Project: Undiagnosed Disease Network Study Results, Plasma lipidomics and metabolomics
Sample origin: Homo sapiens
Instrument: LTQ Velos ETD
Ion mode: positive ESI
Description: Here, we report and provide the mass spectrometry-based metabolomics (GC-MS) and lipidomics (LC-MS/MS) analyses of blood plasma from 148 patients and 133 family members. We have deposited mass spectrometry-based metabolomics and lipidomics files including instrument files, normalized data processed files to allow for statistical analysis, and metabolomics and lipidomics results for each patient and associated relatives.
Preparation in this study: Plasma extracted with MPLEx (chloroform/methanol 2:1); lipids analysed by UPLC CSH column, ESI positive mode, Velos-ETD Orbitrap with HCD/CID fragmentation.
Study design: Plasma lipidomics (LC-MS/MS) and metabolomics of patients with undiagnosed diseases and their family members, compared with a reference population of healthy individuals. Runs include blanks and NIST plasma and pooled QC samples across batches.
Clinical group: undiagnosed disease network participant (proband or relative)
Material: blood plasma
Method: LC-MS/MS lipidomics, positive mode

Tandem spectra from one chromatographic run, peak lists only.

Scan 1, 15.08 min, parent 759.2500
184.1083 1.00 / 240.9539 0.24
282.2889 0.27 / 355.1581 0.27
479.2585 0.25 / 506.2852 0.23
562.2496 0.24 / 617.4269 0.24
674.5519 0.36 / 682.5140 0.33
699.5247 0.40 / 700.6056 0.34
715.4207 0.28 / 732.4260 0.30
736.9790 0.35 / 740.5306 0.96
741.5193 0.62 / 742.8793 0.23

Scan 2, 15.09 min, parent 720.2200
357.0753 0.21 / 373.1273 0.15
429.0254 0.16 / 430.1144 0.27
431.0461 0.93 / 432.0194 0.57
433.0799 0.71 / 447.0784 0.41
448.1666 0.17 / 449.1282 0.36
465.3096 0.27 / 466.3717 0.27
654.6203 0.17 / 670.5821 0.51
671.2217 1.00 / 684.4588 0.15
685.1959 0.81 / 702.5487 0.19

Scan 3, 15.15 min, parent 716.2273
147.0660 0.03 / 149.0444 0.11
207.0309 0.03 / 221.0835 0.03
223.0636 0.14 / 225.0422 0.08
237.0793 0.63 / 266.9989 0.12
281.0508 0.29 / 285.0097 0.23
297.0817 0.03 / 299.0614 0.17
341.0172 0.47 / 355.0697 1.00
359.0281 0.30 / 371.1034 0.04
415.0346 0.03 / 429.0878 0.17

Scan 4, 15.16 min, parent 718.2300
297.1406 0.07 / 355.1021 0.14
356.0892 0.10 / 357.1206 0.20
371.1125 0.17 / 372.0479 0.11
373.0866 0.26 / 429.0554 0.60
430.0984 0.38 / 431.0444 1.00
445.0535 0.22 / 446.0432 0.19
447.0499 0.41 / 521.1129 0.07
653.1243 0.18 / 668.5298 0.38
669.2264 0.84 / 683.0650 0.68

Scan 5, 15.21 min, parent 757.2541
184.0823 0.22 / 359.8521 0.17
479.2776 0.16 / 525.1918 0.15
534.0458 0.15 / 567.3060 0.17
598.8770 0.17 / 616.4056 0.18
627.2587 0.32 / 671.7936 0.49
672.7980 0.19 / 697.4762 0.80
698.5396 0.25 / 712.4603 0.24
717.0859 0.15 / 723.5446 0.17
738.6825 0.37 / 739.5066 1.00

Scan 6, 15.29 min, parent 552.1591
147.0655 0.08 / 149.0448 0.27
163.0605 0.04 / 167.0552 0.03
221.0844 0.10 / 237.0796 0.03
239.0945 0.03 / 281.0510 1.00
299.0613 0.66 / 326.9657 0.06
341.0175 0.12 / 344.9765 0.06
359.0288 0.09 / 415.0366 0.53
503.1071 0.16

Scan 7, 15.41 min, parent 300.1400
91.0866 0.07 / 112.1161 0.10
123.0326 0.24 / 135.1221 0.09
153.9592 0.11 / 175.1036 0.15
196.1140 0.07 / 223.1674 0.21
227.1098 0.07 / 237.0562 0.24
241.0175 0.09 / 254.2101 0.09
258.9934 0.09 / 264.2758 0.12
270.0372 0.10 / 272.1277 0.11
282.1797 0.65 / 283.1613 1.00

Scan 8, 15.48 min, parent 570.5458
120.9817 0.04 / 122.9863 0.06
134.9389 0.09 / 136.9868 0.05
149.0871 0.07 / 151.0735 0.03
152.9525 0.03 / 158.0307 0.04
207.1269 0.04 / 225.0827 0.46
254.1998 0.24 / 271.2281 0.09
272.1931 1.00 / 328.2179 0.17
371.2006 0.05 / 496.5106 0.13
552.3939 0.04 / 553.3158 0.14

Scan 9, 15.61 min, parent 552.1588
147.0657 0.09 / 149.0448 0.28
163.0605 0.06 / 167.0555 0.03
221.0844 0.10 / 237.0794 0.07
239.0952 0.03 / 281.0512 1.00
297.0461 0.03 / 299.0617 0.63
326.9658 0.05 / 341.0178 0.13
344.9763 0.07 / 355.0701 0.03
359.0286 0.09 / 415.0369 0.54
503.1073 0.17

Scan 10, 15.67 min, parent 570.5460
123.0190 0.04 / 135.0539 0.09
137.1317 0.04 / 149.0546 0.06
151.0761 0.04 / 163.1599 0.04
207.2020 0.04 / 225.1084 0.43
254.2546 0.22 / 271.2392 0.07
272.2325 1.00 / 328.3292 0.15
371.1768 0.05 / 496.4405 0.13
513.1468 0.07 / 514.1785 0.39
552.2468 0.05 / 553.3717 0.15

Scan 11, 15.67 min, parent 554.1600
147.0655 0.14 / 149.0447 0.49
151.0415 0.13 / 163.0604 0.09
221.0841 0.11 / 223.0808 0.08
281.0510 0.86 / 282.0514 0.38
283.0482 1.00 / 299.0617 0.57
300.0617 0.25 / 301.0592 0.67
343.0154 0.17 / 361.0249 0.12
415.0364 0.15 / 416.0366 0.15
417.0345 0.96 / 505.1056 0.37

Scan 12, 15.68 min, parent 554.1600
237.1213 0.03 / 239.0780 0.02
469.3136 0.03 / 503.3656 0.02
504.4975 0.14 / 505.1134 1.00
521.2005 0.06 / 537.0214 0.66
537.8170 0.04

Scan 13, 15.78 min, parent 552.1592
147.0655 0.10 / 149.0449 0.27
163.0605 0.06 / 167.0557 0.03
221.0842 0.10 / 237.0793 0.07
239.0951 0.03 / 281.0512 1.00
299.0617 0.64 / 326.9655 0.05
341.0176 0.13 / 344.9763 0.06
355.0689 0.02 / 359.0288 0.09
415.0370 0.55 / 503.1074 0.16

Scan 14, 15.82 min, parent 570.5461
121.1068 0.05 / 123.0273 0.05
125.0776 0.03 / 135.0089 0.11
137.0372 0.06 / 149.0872 0.06
151.0683 0.03 / 158.1559 0.03
163.1859 0.03 / 207.1660 0.04
225.1326 0.45 / 254.2578 0.19
271.3377 0.05 / 272.2403 1.00
328.3227 0.13 / 496.5003 0.13
514.3436 0.04 / 553.3972 0.05

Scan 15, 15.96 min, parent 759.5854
184.0421 0.24 / 281.0085 0.39
282.0781 0.29 / 283.1293 0.15
487.3124 0.15 / 504.1426 0.57
525.2641 0.14 / 570.4794 0.17
619.1376 0.27 / 638.0203 0.15
659.5117 0.15 / 687.6243 0.14
699.4446 0.71 / 700.4055 0.60
701.3339 1.00 / 729.7718 0.23
741.4568 0.71 / 742.4894 0.30

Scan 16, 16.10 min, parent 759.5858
183.9995 0.39 / 280.9430 0.48
282.0303 0.24 / 430.0864 0.18
502.9111 0.38 / 504.0360 0.40
573.4752 0.19 / 615.6577 0.20
635.3701 0.22 / 697.4924 0.51
698.7242 0.20 / 699.4828 0.79
700.3334 0.78 / 701.4227 0.75
710.1746 0.23 / 740.9196 0.20
741.6067 1.00 / 742.4556 0.43

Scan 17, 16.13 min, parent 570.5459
121.0609 0.05 / 123.0556 0.07
125.0199 0.05 / 135.1454 0.11
137.1446 0.06 / 149.0878 0.07
151.0397 0.04 / 153.1311 0.04
207.1912 0.05 / 225.1676 0.39
254.3185 0.21 / 271.3353 0.12
272.3076 1.00 / 328.3505 0.15
371.2845 0.03 / 496.4981 0.18
514.5928 0.03 / 553.4745 0.08

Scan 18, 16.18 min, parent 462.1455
147.0656 0.05 / 149.0448 0.26
150.0435 0.06 / 223.0639 0.04
230.8077 0.03 / 260.0913 0.03
316.2667 0.03 / 325.0125 0.03
341.0182 0.41 / 342.0182 1.00
359.0285 0.24 / 360.0288 0.65
420.4591 0.04 / 430.0903 0.32

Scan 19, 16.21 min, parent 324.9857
109.0626 0.24 / 123.0347 0.06
137.1476 0.18 / 145.0854 0.07
179.0749 0.16 / 185.2128 0.10
211.2234 0.12 / 220.7789 0.06
225.2667 0.13 / 243.2977 0.11
265.0581 0.51 / 270.2541 0.09
289.3617 0.16 / 291.2672 0.08
301.2614 0.14 / 306.3446 0.09
307.3701 1.00 / 308.3426 0.18

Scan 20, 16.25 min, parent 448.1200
147.0656 0.08 / 149.0449 0.23
150.0437 0.08 / 151.0418 0.13
225.0402 0.03 / 226.0453 0.04
227.0395 0.05 / 327.9848 0.08
333.1563 0.03 / 342.0190 0.21
343.0154 0.43 / 344.0153 1.00
344.9893 0.03 / 360.0287 0.16
361.0262 0.25 / 362.0263 0.61
418.3636 0.03 / 432.0857 0.06

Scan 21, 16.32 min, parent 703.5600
184.0324 1.00 / 185.0172 0.27
186.0978 0.10 / 684.5167 0.05
685.5085 0.14

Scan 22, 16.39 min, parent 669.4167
187.1794 0.05 / 191.1948 0.05
241.0786 0.06 / 298.7499 0.05
329.2712 0.08 / 357.1636 0.08
365.2407 0.12 / 509.3461 0.06
543.3956 0.08 / 544.5295 0.36
545.5341 0.27 / 610.3193 0.05
611.3490 1.00 / 612.0776 0.11
613.2647 0.07 / 625.5558 0.08
651.4563 0.18 / 652.3813 0.09

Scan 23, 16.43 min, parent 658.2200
163.0605 0.06 / 237.0794 1.00
238.0800 0.31 / 239.0759 0.44
311.0979 0.05 / 312.0988 0.02
313.0954 0.04

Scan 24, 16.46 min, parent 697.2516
262.2551 0.05 / 381.3296 0.03
427.9180 0.04 / 441.0790 0.05
516.4062 0.45 / 517.5082 0.24
518.4464 0.04 / 523.5107 0.05
527.7913 0.03 / 534.3594 0.16
535.4380 0.10 / 597.5181 0.03
637.2224 0.03 / 638.3405 1.00
639.1536 0.07 / 678.5179 0.05
679.6840 0.21 / 680.4847 0.13

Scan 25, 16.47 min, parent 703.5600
184.0617 1.00 / 185.0493 0.34
186.0470 0.15 / 685.5797 0.16

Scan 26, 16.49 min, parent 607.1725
147.0654 0.03 / 149.0448 0.20
163.0604 1.00 / 181.0710 0.18
207.0323 0.06 / 221.0842 0.09
225.0427 0.18 / 237.0793 0.56
241.0377 0.04 / 281.0510 0.29
297.0462 0.04 / 299.0614 0.20
311.0978 0.24 / 341.0174 0.07
355.0689 0.04 / 359.0279 0.04
385.1160 0.03 / 415.0371 0.04

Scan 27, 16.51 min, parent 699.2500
413.3777 0.17 / 427.2549 0.25
470.2158 0.19 / 518.5364 0.13
523.3329 0.29 / 525.5565 0.09
536.4538 0.12 / 569.1333 0.08
587.7660 0.12 / 638.5337 0.11
639.4035 1.00 / 640.6578 0.40
652.2128 0.08 / 654.6316 0.14
657.7139 0.11 / 664.5940 0.19
680.2144 0.11 / 681.4697 0.25

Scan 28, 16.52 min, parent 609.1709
149.0448 0.22 / 163.0604 1.00
164.0598 0.10 / 165.0569 0.20
181.0712 0.17 / 221.0842 0.07
225.0425 0.13 / 227.0390 0.06
237.0793 0.50 / 238.0795 0.11
239.0758 0.19 / 281.0509 0.16
282.0524 0.08 / 283.0486 0.13
299.0618 0.11 / 301.0587 0.10
311.0974 0.12 / 313.0952 0.11

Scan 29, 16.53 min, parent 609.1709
132.9587 0.12 / 148.9622 0.07
162.9750 1.00 / 163.9886 0.22
164.9891 0.28 / 207.1128 0.05
237.0363 0.94 / 238.0916 0.34
239.0608 0.44 / 281.0478 0.05
283.1079 0.06 / 311.0797 0.73
312.0835 0.37 / 313.0808 0.63
385.1208 0.48 / 386.0906 0.23
387.0597 0.83 / 431.1613 0.05

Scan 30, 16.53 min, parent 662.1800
163.0598 0.01 / 165.0575 0.01
237.0793 0.06 / 238.0800 0.04
239.0758 0.10 / 240.0769 0.04
241.0726 0.04 / 242.0716 0.01
313.0966 0.01 / 314.0961 0.01
662.1826 1.00

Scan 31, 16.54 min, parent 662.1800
238.0001 0.03 / 239.0118 0.08
240.0023 0.02 / 240.9876 0.04
611.3733 0.04 / 612.9906 1.00

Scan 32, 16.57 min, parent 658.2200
163.0605 0.06 / 237.0793 1.00
238.0799 0.31 / 239.0758 0.41
311.0982 0.05 / 312.0995 0.03
313.0956 0.04

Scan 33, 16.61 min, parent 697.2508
262.1797 0.05 / 344.2468 0.05
364.3477 0.04 / 443.1763 0.07
479.1078 0.04 / 516.5490 0.15
523.1782 0.04 / 534.4422 0.08
549.7476 0.07 / 562.3789 0.03
612.3017 0.06 / 623.2196 0.06
638.3186 1.00 / 639.3481 0.08
648.5099 0.03 / 649.3574 0.04
679.5623 0.06 / 680.3630 0.08

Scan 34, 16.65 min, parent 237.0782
104.0690 0.24 / 105.0604 0.07
123.0299 0.12 / 150.9474 0.03
163.1304 0.06 / 171.0993 0.03
173.1150 0.09 / 177.2161 0.07
179.1882 0.03 / 195.1177 0.08
201.2401 0.02 / 204.9768 0.02
218.0511 0.09 / 219.1653 1.00
220.0092 0.05

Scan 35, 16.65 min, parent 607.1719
147.0658 0.04 / 149.0447 0.20
163.0604 1.00 / 181.0709 0.17
207.0322 0.06 / 221.0846 0.09
225.0429 0.17 / 237.0792 0.54
281.0509 0.32 / 297.0457 0.05
299.0613 0.19 / 311.0976 0.22
341.0173 0.05 / 355.0702 0.04
359.0298 0.04 / 385.1187 0.03
415.0371 0.04 / 495.2657 0.03

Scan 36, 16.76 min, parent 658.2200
163.0602 0.07 / 237.0792 1.00
238.0796 0.28 / 239.0756 0.40
311.0975 0.06 / 312.0984 0.02
313.0947 0.05

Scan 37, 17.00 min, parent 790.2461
147.0654 0.05 / 149.0447 0.16
184.0731 0.90 / 207.0319 0.04
221.0842 0.06 / 223.0636 0.16
225.0424 0.10 / 237.0792 0.71
266.9987 0.15 / 281.0509 0.43
285.0093 0.29 / 299.0614 0.28
341.0173 0.48 / 355.0695 1.00
359.0283 0.35 / 371.1005 0.04
415.0365 0.09 / 429.0884 0.13

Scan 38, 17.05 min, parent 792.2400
184.0367 0.48 / 281.0793 0.16
283.1310 0.12 / 355.0549 0.11
357.0807 0.13 / 371.0621 0.14
373.1686 0.12 / 429.0519 0.19
430.0264 0.18 / 431.0714 0.34
447.0587 0.15 / 503.0096 0.27
504.0961 0.26 / 505.0618 0.63
521.0745 0.11 / 741.8245 0.11
743.0494 1.00 / 757.1629 0.35

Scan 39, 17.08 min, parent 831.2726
184.1426 1.00 / 185.1580 0.19
222.0848 0.07 / 250.1358 0.10
355.1124 0.21 / 489.1235 0.44
507.4786 0.08 / 521.3599 0.05
560.0848 0.06 / 653.1503 0.06
711.0995 0.13 / 712.6309 0.08
727.2496 0.24 / 741.2958 0.14
772.5939 0.44 / 773.4382 0.29
815.1033 0.20 / 815.7471 0.16

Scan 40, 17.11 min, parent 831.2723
183.9801 1.00 / 184.9729 0.10
251.2488 0.04 / 264.2783 0.05
476.2462 0.06 / 477.1716 0.03
488.4510 0.49 / 489.4678 0.11
490.5455 0.06 / 506.3998 0.47
507.3769 0.15 / 648.4982 0.04
668.5391 0.03 / 711.4625 0.14
768.6547 0.03 / 770.4911 0.09
771.4129 0.36 / 772.5630 0.61

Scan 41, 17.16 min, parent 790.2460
124.9996 0.03 / 149.0445 0.09
184.0731 1.00 / 207.0322 0.03
221.0840 0.02 / 223.0632 0.07
225.0423 0.07 / 237.0793 0.38
266.9985 0.08 / 281.0511 0.20
285.0097 0.14 / 299.0604 0.12
341.0172 0.21 / 355.0695 0.48
359.0287 0.15 / 371.1005 0.03
415.0355 0.04 / 429.0870 0.06

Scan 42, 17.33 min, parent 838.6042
653.5528 1.00 / 778.5818 0.06
779.4956 0.08 / 780.5225 0.74
781.1959 0.04 / 790.1733 0.02
802.5047 0.03 / 803.6500 0.02
829.2259 0.03

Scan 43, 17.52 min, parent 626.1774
149.0448 0.05 / 163.0604 0.03
221.0842 0.15 / 237.0793 0.13
239.0949 0.04 / 266.9988 0.04
281.0511 0.12 / 285.0096 0.07
299.0615 0.07 / 355.0697 1.00
371.0650 0.03 / 400.9842 0.07
415.0365 0.07 / 489.0558 0.03

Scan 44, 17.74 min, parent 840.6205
311.1746 0.04 / 502.3232 0.09
559.3022 0.04 / 582.4554 0.07
629.5579 0.04 / 655.6112 0.04
657.4058 0.11 / 698.2440 0.05
712.7618 0.05 / 781.4041 1.00
782.5901 0.63 / 793.4502 0.07
804.6528 0.09 / 805.6454 0.06
808.5042 0.06 / 820.6032 0.08
822.7015 0.09 / 823.6799 0.04

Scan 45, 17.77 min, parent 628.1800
149.0447 0.06 / 163.0604 0.08
221.0843 0.16 / 223.0805 0.06
237.0792 0.24 / 238.0796 0.07
239.0771 0.11 / 281.0509 0.11
283.0486 0.08 / 299.0620 0.07
301.0587 0.06 / 355.0698 0.58
356.0705 0.36 / 357.0673 1.00
373.0614 0.06 / 402.9812 0.08
417.0343 0.11 / 491.0538 0.07

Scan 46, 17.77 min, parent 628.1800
237.0053 0.66 / 237.9913 0.24
238.9867 0.35 / 341.2227 0.11
342.2517 0.03 / 354.9881 0.59
356.0162 0.35 / 357.0040 1.00
373.0652 0.04 / 374.9204 0.02
576.9643 0.04 / 577.5812 0.03
578.4083 0.19 / 579.0400 0.75
594.0682 0.02 / 595.0256 0.32
609.7471 0.02 / 611.0005 0.45

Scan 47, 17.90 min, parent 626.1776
147.0655 0.02 / 149.0446 0.07
163.0603 0.07 / 221.0842 0.17
237.0792 0.23 / 239.0947 0.05
266.9990 0.04 / 281.0509 0.15
285.0093 0.08 / 299.0612 0.10
341.0178 0.02 / 355.0696 1.00
371.0649 0.06 / 400.9843 0.09
415.0365 0.08 / 418.9951 0.03
429.0872 0.03 / 489.0556 0.03

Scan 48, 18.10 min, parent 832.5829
183.9944 1.00 / 355.0727 0.02
647.5134 0.02 / 648.5275 0.08
649.5124 0.15 / 771.7116 0.09
772.5222 0.50 / 773.4832 0.79

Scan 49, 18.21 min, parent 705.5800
184.0731 1.00 / 185.0767 0.27
186.0774 0.11

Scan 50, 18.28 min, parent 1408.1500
367.0898 0.02 / 685.5448 0.03
686.5762 0.04 / 703.5827 0.94
704.5439 1.00 / 705.5166 0.19
717.5569 0.03 / 718.5453 0.04
886.5881 0.56 / 887.5591 0.74
888.5139 0.17

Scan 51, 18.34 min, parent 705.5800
124.9995 0.03 / 184.0731 1.00
185.0767 0.27 / 186.0775 0.11

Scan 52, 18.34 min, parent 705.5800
184.0369 1.00 / 185.0068 0.29
186.0104 0.11 / 686.5087 0.04
687.5261 0.12

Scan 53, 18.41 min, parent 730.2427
236.9847 0.17 / 311.0016 0.03
680.3858 0.12 / 681.0906 1.00

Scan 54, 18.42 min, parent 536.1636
147.0656 0.16 / 149.0448 0.48
167.0554 0.06 / 221.0844 0.15
223.0637 0.10 / 225.0427 0.03
239.0950 0.04 / 281.0511 1.00
299.0616 0.66 / 326.9657 0.13
341.0175 0.16 / 344.9763 0.16
355.0701 0.03 / 359.0286 0.11
415.0368 0.55 / 503.1071 0.03

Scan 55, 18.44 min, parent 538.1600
147.0654 0.26 / 149.0447 0.80
151.0414 0.18 / 221.0844 0.13
223.0654 0.14 / 281.0510 0.89
282.0513 0.37 / 283.0483 1.00
299.0613 0.56 / 300.0617 0.30
301.0587 0.66 / 328.9631 0.18
343.0151 0.22 / 346.9738 0.19
361.0255 0.17 / 415.0355 0.13
416.0370 0.15 / 417.0344 0.95

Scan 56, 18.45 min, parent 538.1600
281.0501 0.08 / 282.0790 0.04
283.0388 0.12 / 299.0450 0.03
301.0307 0.03 / 504.1590 0.04
505.0842 0.42 / 521.0395 1.00

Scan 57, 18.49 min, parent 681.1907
163.0103 0.11 / 207.0268 0.06
223.0095 0.02 / 237.0528 1.00
311.1204 0.10 / 355.0640 0.03
385.0997 0.11 / 429.0732 0.03
459.1145 0.10

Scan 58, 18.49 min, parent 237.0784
83.0459 0.22 / 104.1232 0.90
109.0668 0.12 / 119.0935 0.34
122.9569 0.15 / 133.1661 0.24
159.1559 0.10 / 175.1714 0.23
177.1310 0.39 / 179.1563 0.11
195.9897 0.23 / 219.1700 1.00

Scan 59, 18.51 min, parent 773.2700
115.1316 0.03 / 127.9754 0.02
134.9473 0.02 / 176.9789 0.03
184.0731 1.00 / 185.0767 0.28
186.0771 0.10 / 206.9599 0.03
254.8903 0.03 / 277.9702 0.03
366.1035 0.03 / 380.3445 0.03
439.8656 0.03 / 549.7803 0.03
679.1471 0.03

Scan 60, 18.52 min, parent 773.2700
184.0454 1.00 / 185.0873 0.31
186.1093 0.17 / 291.8489 0.05
334.3618 0.04 / 388.3782 0.12
415.3907 0.04 / 490.4616 0.05
502.4337 0.05 / 505.1248 0.04
528.4200 0.05 / 529.3549 0.05
713.3656 0.23 / 714.6304 0.20
725.6224 0.04 / 729.4262 0.05
743.4717 0.05 / 755.6050 0.12

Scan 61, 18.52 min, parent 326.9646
97.0934 0.10 / 115.0892 0.19
123.0171 1.00 / 155.1862 0.24
164.0154 0.38 / 195.1124 0.30
215.1815 0.41 / 221.1135 0.60
221.7687 0.38 / 235.2364 0.22
238.9992 0.44 / 253.2098 0.22
268.3312 0.13 / 283.1575 0.12
285.2764 0.62 / 290.1418 0.34
299.3184 0.42 / 310.2431 0.48

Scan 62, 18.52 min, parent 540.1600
147.0656 0.18 / 149.0447 0.53
149.0622 0.14 / 151.0415 0.41
281.0511 0.29 / 282.0515 0.28
283.0482 1.00 / 284.0483 0.33
285.0454 0.39 / 299.0613 0.17
300.0620 0.18 / 301.0589 0.66
302.0593 0.25 / 303.0568 0.24
346.9739 0.16 / 417.0342 0.26
418.0353 0.20 / 419.0321 0.82

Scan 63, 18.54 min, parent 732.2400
184.0731 1.00 / 237.0793 0.43
238.0796 0.13 / 239.0757 0.15
311.0975 0.02

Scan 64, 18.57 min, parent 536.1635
147.0654 0.16 / 149.0447 0.48
167.0553 0.05 / 221.0841 0.15
223.0635 0.10 / 225.0428 0.03
239.0948 0.04 / 281.0509 1.00
299.0613 0.66 / 326.9655 0.12
341.0173 0.17 / 344.9761 0.15
355.0691 0.03 / 359.0282 0.10
415.0364 0.52 / 503.1070 0.04

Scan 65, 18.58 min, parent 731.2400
163.0605 0.04 / 184.0731 0.77
185.0768 0.11 / 237.0791 1.00
238.0798 0.41 / 311.0977 0.05
312.0990 0.04

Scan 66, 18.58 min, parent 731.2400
184.0338 0.21 / 185.0202 0.03
237.0857 0.14 / 238.0777 0.06
681.3250 0.16 / 682.1472 1.00

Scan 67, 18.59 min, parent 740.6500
184.0031 1.00 / 185.0403 0.19
186.0121 0.08 / 599.5600 0.02
710.7545 0.03 / 722.6131 0.14

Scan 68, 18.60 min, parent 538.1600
147.0653 0.23 / 149.0446 0.73
151.0414 0.18 / 221.0841 0.13
223.0655 0.12 / 281.0508 0.84
282.0513 0.40 / 283.0483 1.00
299.0613 0.52 / 300.0618 0.28
301.0589 0.64 / 328.9637 0.16
343.0145 0.20 / 346.9745 0.20
361.0257 0.13 / 415.0359 0.10
416.0367 0.12 / 417.0343 0.92

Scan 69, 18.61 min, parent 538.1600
281.0168 0.10 / 281.9865 0.05
282.9940 0.12 / 298.9328 0.03
300.9569 0.03 / 504.1078 0.04
505.0443 0.45 / 519.7437 0.05
521.0103 1.00

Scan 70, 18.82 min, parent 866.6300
281.1058 0.03 / 341.2559 0.02
343.0714 0.02 / 355.0687 0.11
356.1412 0.11 / 357.0932 0.06
371.1665 0.03 / 430.2578 0.04
447.1066 0.06 / 504.1234 0.02
505.1484 0.06 / 520.4313 0.02
578.0231 0.03 / 579.0162 0.05
808.5900 1.00 / 815.8604 0.03
817.1697 0.35 / 831.1527 0.10

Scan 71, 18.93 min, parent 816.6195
184.0172 0.03 / 341.3689 0.02
564.3696 0.03 / 631.4492 0.15
675.4301 0.13 / 688.6285 0.04
758.5222 1.00 / 786.6037 0.02
802.5234 0.02

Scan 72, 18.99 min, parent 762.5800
124.9997 0.03 / 184.0731 1.00
185.0768 0.42 / 186.0775 0.48
187.0812 0.10

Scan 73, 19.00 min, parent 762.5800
183.9415 1.00 / 184.9912 0.60
185.9995 0.57 / 186.9912 0.14
498.3187 0.02

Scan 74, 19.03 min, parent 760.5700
184.0394 1.00 / 185.0451 0.30
186.0417 0.11
